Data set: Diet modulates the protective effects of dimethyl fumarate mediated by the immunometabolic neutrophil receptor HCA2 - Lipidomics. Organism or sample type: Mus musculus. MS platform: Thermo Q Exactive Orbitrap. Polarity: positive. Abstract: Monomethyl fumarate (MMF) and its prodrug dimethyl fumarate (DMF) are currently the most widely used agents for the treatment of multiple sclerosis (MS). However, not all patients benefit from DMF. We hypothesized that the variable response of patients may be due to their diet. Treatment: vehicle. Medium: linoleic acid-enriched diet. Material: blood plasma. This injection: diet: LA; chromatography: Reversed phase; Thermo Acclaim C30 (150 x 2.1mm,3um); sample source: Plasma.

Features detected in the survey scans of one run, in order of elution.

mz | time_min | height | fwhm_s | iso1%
664.459 | 22.29 | 3.5e5 | 106 | -
1975.881 | 22.34 | 1.4e7 | 8 | 136
1980.831 | 22.34 | 1.2e7 | 11 | 143
1263.190 | 22.34 | 1.0e7 | 9 | 97
670.649 | 22.34 | 9.7e6 | 11 | 50
1306.241 | 22.34 | 8.3e6 | 11 | 98
1002.944 | 22.34 | 4.5e6 | 14 | 66
675.605 | 22.34 | 3.9e6 | 11 | 53
673.650 | 22.34 | 2.5e6 | 14 | -
972.933 | 22.34 | 1.9e6 | 11 | 67
880.870 | 22.34 | 1.6e6 | 11 | 62
607.602 | 22.34 | 1.5e6 | 14 | -
1091.033 | 22.34 | 1.4e6 | 11 | 72
888.875 | 22.34 | 1.1e6 | 11 | 63
885.826 | 22.34 | 1.1e6 | 14 | -
635.635 | 22.34 | 8.1e5 | 23 | -
1006.974 | 22.34 | 6.0e5 | 9 | -
944.846 | 22.34 | 4.8e5 | 20 | -
946.919 | 22.39 | 8.7e6 | 11 | 68
976.928 | 22.39 | 7.9e6 | 11 | 68
951.874 | 22.39 | 4.0e6 | 11 | 68
862.860 | 22.39 | 3.0e6 | 14 | 64
981.884 | 22.39 | 1.6e6 | 11 | 67
951.917 | 22.39 | 1.4e6 | 17 | 41
1065.018 | 22.39 | 1.4e6 | 8 | 74
867.816 | 22.39 | 1.2e6 | 11 | 61
1337.279 | 22.39 | 1.0e6 | 20 | -
1028.959 | 22.39 | 8.0e5 | 17 | 74
1483.289 | 22.39 | 6.8e5 | 17 | 106
1995.855 | 22.39 | 6.4e5 | 11 | -
623.578 | 22.39 | 5.2e5 | 17 | -
1008.903 | 22.39 | 5.2e5 | 8 | -
1458.277 | 22.39 | 3.5e5 | 11 | -
920.904 | 22.44 | 1.8e7 | 11 | 64
925.858 | 22.44 | 1.2e7 | 14 | 66
836.845 | 22.44 | 2.4e6 | 17 | 60
675.666 | 22.44 | 1.8e6 | 14 | 48
903.877 | 22.44 | 1.6e6 | 9 | 70
841.800 | 22.44 | 1.4e6 | 17 | 54
1161.077 | 22.44 | 1.3e6 | 14 | 77
